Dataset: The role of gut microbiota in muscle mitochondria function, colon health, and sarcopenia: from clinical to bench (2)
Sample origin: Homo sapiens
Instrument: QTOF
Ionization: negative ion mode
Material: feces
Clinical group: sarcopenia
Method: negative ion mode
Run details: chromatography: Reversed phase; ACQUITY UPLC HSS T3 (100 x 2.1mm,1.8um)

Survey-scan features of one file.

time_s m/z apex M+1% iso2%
93 287.863 5.2e2 - -
93 277.905 4.7e2 - -
93 189.858 4.3e2 - -
93 279.905 3.2e2 - -
93 251.863 1.4e3 - -
93 253.861 1.2e3 - -
93 239.931 1.1e3 - -
93 202.860 6.0e2 - -
93 209.949 5.7e2 - -
93 255.858 5.6e2 - -
93 271.939 4.5e2 - -
94 217.884 1.4e3 - -
94 200.863 1.1e3 - -
94 211.072 6.9e2 - -
94 275.907 6.6e2 - -
94 170.009 5.5e2 - -
94 254.859 3.2e2 - -
94 331.960 3.0e2 - -
94 263.975 5.4e2 - -
94 129.056 2.7e2 - -
95 285.865 5.6e2 - -
95 182.045 5.4e2 - -
95 219.880 4.7e2 - -
96 188.093 5.4e2 - -
96 197.032 8.1e2 - -
96 151.026 4.2e2 - -
97 217.119 4.7e2 - -
97 254.949 3.4e2 - -
98 210.900 5.0e2 - -
98 247.840 3.0e2 - -
98 177.845 7.6e2 - -
98 198.907 3.9e2 - -
99 197.903 5.6e2 - -
99 184.885 5.4e2 - -
99 181.839 4.0e2 - -
99 155.035 3.5e2 - -
99 137.025 3.3e2 - -
100 217.003 1.5e3 - -
100 219.978 1.0e3 - -
100 183.030 3.1e2 - -
100 195.933 4.7e2 - -
101 243.898 6.4e2 - -
101 225.929 9.7e2 - -
101 222.952 5.4e2 - -
101 217.862 3.0e2 - -
102 173.082 7.1e2 - -
102 258.146 5.8e2 - -
102 145.862 5.3e2 - -
102 130.943 4.9e2 - -
102 245.868 3.5e2 - -
102 146.939 3.1e2 - -
103 223.848 7.5e2 - -
103 192.958 4.8e2 - -
103 167.882 4.8e2 - -
103 244.129 3.8e2 - -
103 291.988 5.8e2 - -
103 151.887 3.6e2 - -
103 214.880 3.4e2 - -
103 254.949 3.2e2 - -
104 87.045 9.8e2 - -
104 955.968 3.0e2 - -
104 193.816 2.9e2 - -
104 201.124 8.1e2 - -
104 144.066 4.4e2 - -
104 119.947 3.3e2 - -
104 130.088 3.1e2 - -
105 279.895 5.0e2 - -
105 265.963 4.2e2 - -
106 243.917 1.1e3 - -
106 217.119 7.7e2 - -
106 277.897 7.0e2 - -
106 185.875 4.4e2 - -
106 267.937 3.9e2 - -
106 109.030 3.2e2 - -
106 115.040 5.3e2 - -
106 141.017 5.0e2 - -
106 99.045 2.9e2 - -
107 135.046 4.2e2 - -
107 121.923 3.3e2 - -
107 259.815 3.4e2 - -
108 246.074 6.7e2 - -
108 124.891 4.1e2 - -
108 122.894 1.2e3 - -
109 249.049 1.1e3 - -
109 123.902 6.9e2 - -
109 279.019 5.7e2 - -
109 289.943 5.1e2 - -
109 328.009 3.8e2 - -
109 103.055 1.5e3 - -
109 254.975 1.3e3 - -
109 480.029 1.3e3 46 -
109 351.132 1.2e3 - -
109 222.030 1.1e3 - -
109 326.910 1.1e3 - -
109 472.056 9.8e2 - -
109 290.933 5.0e2 - -
109 97.066 4.4e2 - -
109 244.129 3.9e2 - -
109 228.049 3.3e2 - -
109 173.962 3.2e2 - -
110 284.021 1.4e3 - -
110 324.913 9.8e2 - -
110 384.077 6.3e2 - -
110 125.061 6.1e2 - -
110 430.092 5.0e2 - -
110 315.957 4.9e2 - -
110 442.083 4.0e2 - -
110 258.145 7.4e2 - -
110 288.936 6.9e2 - -
110 334.035 6.4e2 - -
110 300.990 5.8e2 - -
110 403.074 5.2e2 - -
110 256.972 4.3e2 - -
110 330.132 4.2e2 - -
110 316.963 4.1e2 - -
110 337.023 3.9e2 - -
110 224.027 3.8e2 - -
110 394.048 3.4e2 - -
111 287.943 7.6e2 - -
111 412.014 4.1e2 - -
111 258.061 3.6e2 - -
111 325.035 3.2e2 - -
111 175.025 2.6e2 - -
111 175.062 1.4e3 - -
111 285.946 1.2e3 - -
111 225.087 9.8e2 - -
111 309.991 6.6e2 - -
111 329.954 4.1e2 - -
112 307.907 4.7e2 - -
112 201.834 4.3e2 - -
112 187.108 1.2e3 - -
112 327.956 5.4e2 - -
112 108.021 4.0e2 - -
112 224.826 7.5e2 - -
112 158.847 3.3e2 - -
112 267.938 3.0e2 - -
113 277.059 6.4e2 - -
113 365.947 4.5e2 - -
113 152.036 3.4e2 - -
113 157.863 2.5e2 - -
113 241.082 1.1e3 - -
113 259.129 1.0e3 - -
113 231.135 1.0e3 - -
113 173.082 9.2e2 - -
113 114.056 8.1e2 - -
113 189.858 3.7e2 - -
113 146.939 3.0e2 - -
113 180.831 2.3e2 - -
114 165.020 6.0e2 - -
115 156.103 1.2e3 - -
115 121.041 5.4e2 - -
115 179.039 4.7e2 - -
115 198.907 3.9e2 - -
115 186.883 3.5e2 - -
115 201.124 1.0e3 - -
115 269.913 7.4e2 - -
115 240.051 4.3e2 - -
115 254.948 3.0e2 - -
115 89.025 2.5e2 - -
116 156.067 9.5e2 - -
116 183.030 6.8e2 - -
116 139.040 3.5e2 - -
116 167.909 3.1e2 - -
116 162.808 3.0e2 - -
116 245.895 4.8e2 - -
116 137.025 3.1e2 - -
117 121.923 3.5e2 - -
117 243.898 8.5e2 - -
117 151.887 3.0e2 - -
118 201.889 1.1e3 - -
118 358.078 9.8e2 - -
118 173.045 4.9e2 - -
118 359.074 3.8e2 - -
118 227.930 3.7e2 - -
118 165.912 8.2e2 - -
118 167.882 3.5e2 - -
119 379.058 6.3e2 - -
119 185.875 4.5e2 - -
120 277.119 3.8e2 - -
120 193.816 4.0e2 - -
120 180.067 3.7e2 - -
120 245.114 2.9e2 - -
120 955.969 2.6e2 - -
121 222.830 6.8e2 - -
121 161.082 5.0e2 - -
121 229.155 8.4e2 - -
121 478.173 5.3e2 - -
121 254.949 2.9e2 - -
122 291.876 5.1e2 - -
122 113.025 4.7e2 - -
122 181.839 4.0e2 - -
122 257.897 3.8e2 - -
122 144.045 2.9e2 - -
122 351.129 1.0e3 - -
122 255.899 4.6e2 - -
122 293.874 3.2e2 - -
123 259.129 1.4e3 - -
123 146.083 6.7e2 - -
123 88.041 3.6e2 - -
123 514.892 3.1e2 - -
124 397.150 6.7e2 - -
124 306.991 5.0e2 - -
124 198.907 4.7e2 - -
124 342.968 4.3e2 - -
124 333.075 4.3e2 - -
124 223.848 8.2e2 - -
124 197.765 3.7e2 - -
125 238.072 4.6e2 - -
125 393.892 3.8e2 - -
125 192.066 6.3e2 - -
125 346.161 4.6e2 - -
126 195.933 5.4e2 - -
126 210.900 4.8e2 - -
126 157.863 2.4e2 - -
126 179.841 9.1e2 - -
127 161.082 6.3e2 - -
127 194.928 1.1e3 - -
128 203.886 6.7e2 - -
128 170.884 6.2e2 - -
128 245.113 4.2e2 - -
128 121.923 3.8e2 - -
128 186.883 3.8e2 - -
128 267.941 2.9e2 - -
128 216.909 2.8e2 - -
129 269.067 2.9e2 - -
129 187.861 7.4e2 - -
129 124.891 4.1e2 - -
130 316.151 4.8e2 - -
130 203.055 4.3e2 - -
130 243.917 4.1e2 - -
130 117.056 1.2e3 - -
130 241.920 4.1e2 - -
131 227.903 4.2e2 - -
131 373.173 3.1e2 - -
131 168.887 9.0e2 - -
131 187.061 5.3e2 - -
131 119.948 3.5e2 - -
131 208.930 2.6e2 - -
132 121.030 8.4e2 - -
132 167.909 3.7e2 - -
132 97.961 3.0e2 - -
132 181.050 4.3e2 - -
132 116.072 4.3e2 - -
132 151.040 3.6e2 - -
133 189.076 4.0e2 - -
133 177.845 8.8e2 - -
134 121.923 2.4e2 - -
134 184.884 5.2e2 - -
135 142.033 8.4e2 - -
135 201.835 4.9e2 - -
135 189.040 3.6e2 - -
135 218.050 2.6e2 - -
135 186.023 8.3e2 - -
135 384.934 4.1e2 - -
135 265.119 3.0e2 - -
136 115.040 5.4e2 - -
136 178.051 5.3e2 - -
137 206.046 1.4e3 - -
137 285.946 5.3e2 - -
137 162.056 4.5e2 - -
137 254.949 3.9e2 - -
138 227.140 4.3e2 - -
138 99.045 3.8e2 - -
138 189.858 4.7e2 - -
139 254.067 1.1e3 - -
139 185.875 3.3e2 - -
139 124.041 5.0e2 - -
140 180.029 7.2e2 - -
140 97.961 4.4e2 - -
140 263.904 4.2e2 - -
140 255.936 3.7e2 - -
140 121.923 2.7e2 - -
140 186.883 2.4e2 - -
140 141.056 1.4e3 - -
140 316.151 3.8e2 - -
140 406.135 3.4e2 - -
141 137.025 1.3e3 - -
141 245.895 3.9e2 - -
141 265.155 8.7e2 - -
141 216.125 3.6e2 - -
141 393.893 3.3e2 - -
142 293.114 5.6e2 - -
142 388.170 4.2e2 - -
142 166.866 3.5e2 - -
143 116.050 4.2e2 - -
144 107.014 4.6e2 - -
145 145.051 1.4e3 - -
145 153.019 1.2e3 - -
145 246.992 8.2e2 - -
145 330.167 4.6e2 - -
145 83.050 3.3e2 - -
145 109.030 6.6e2 - -
145 181.991 6.0e2 - -
145 186.856 3.7e2 - -
145 185.875 3.3e2 - -
146 79.020 4.1e2 - -
146 193.816 4.1e2 - -
146 203.832 3.4e2 - -
146 200.030 1.5e3 - -
146 131.071 1.3e3 - -
146 218.049 6.5e2 - -
146 217.859 3.2e2 - -
147 232.975 4.6e2 - -
147 189.077 4.5e2 - -
147 313.049 3.9e2 - -
148 269.066 5.2e2 - -
148 119.947 3.8e2 - -
148 589.224 3.0e2 - -
148 259.128 3.9e2 - -
148 393.893 3.6e2 - -
149 343.116 9.1e2 - -
149 119.037 3.5e2 - -
149 247.108 3.6e2 - -
150 239.092 8.3e2 - -
150 99.045 4.8e2 - -
150 383.007 3.3e2 - -
150 181.051 4.6e2 - -
150 385.022 3.8e2 - -
150 955.968 2.6e2 - -
151 261.007 7.0e2 - -
151 299.070 3.3e2 - -
151 222.077 9.9e2 - -
151 241.072 8.8e2 - -
151 622.194 3.0e2 - -
152 309.891 3.7e2 - -
152 254.949 3.0e2 - -
153 188.035 1.2e3 - -
153 190.054 5.6e2 - -
153 318.919 4.3e2 - -
153 240.978 3.0e2 - -
153 167.035 1.0e3 - -
153 230.996 9.3e2 - -
153 211.933 8.1e2 - -
153 331.869 7.6e2 - -
153 116.072 6.6e2 - -
153 95.015 5.8e2 - -
153 139.040 5.2e2 - -
153 249.907 4.8e2 - -
153 307.895 4.4e2 - -
153 286.983 4.3e2 - -
153 189.017 4.1e2 - -
153 317.912 3.9e2 - -
153 352.879 3.7e2 - -
154 247.910 8.5e2 - -
154 95.051 4.4e2 - -
154 206.007 4.2e2 - -
154 279.967 3.2e2 - -
154 295.894 5.9e2 - -
154 981.015 3.9e2 - -
154 263.140 3.4e2 - -
155 101.025 1.2e3 - -
155 385.917 7.0e2 - -
155 261.053 7.0e2 - -
155 349.941 6.8e2 - -
155 163.004 5.4e2 - -
155 81.035 4.9e2 - -
155 270.061 3.9e2 - -
155 166.833 2.9e2 - -
155 207.066 1.2e3 - -
155 387.916 5.4e2 - -
156 324.022 1.1e3 - -
156 97.961 2.9e2 - -
156 365.135 3.5e2 - -
157 209.949 7.4e2 - -
157 201.077 4.6e2 - -
157 245.896 4.6e2 - -
157 243.896 4.1e2 - -
157 189.076 4.0e2 - -
157 145.862 3.5e2 - -
157 198.907 3.2e2 - -
158 243.171 9.9e2 - -
158 180.831 3.2e2 - -
158 255.936 3.1e2 - -
158 521.201 9.0e2 38 -
158 170.884 5.7e2 - -
158 184.884 4.3e2 - -
159 201.889 6.3e2 - -
159 214.879 2.9e2 - -
159 119.947 4.3e2 - -
159 99.045 3.9e2 - -
159 130.944 3.6e2 - -
160 437.129 1.5e3 - -
160 535.096 1.5e3 - -
160 459.111 1.1e3 - -
160 187.861 6.8e2 - -
160 526.016 4.5e2 - -
160 125.025 4.2e2 - -
160 159.066 3.0e2 - -
160 232.118 7.9e2 - -
160 59.015 6.1e2 - -
160 557.077 5.2e2 - -
160 415.121 4.2e2 - -
161 141.017 5.7e2 - -
161 347.091 5.2e2 - -
161 305.033 4.2e2 - -
161 109.030 4.2e2 - -
161 257.139 9.3e2 - -
161 167.071 8.4e2 - -
161 161.082 4.4e2 - -
162 103.040 1.3e3 - -
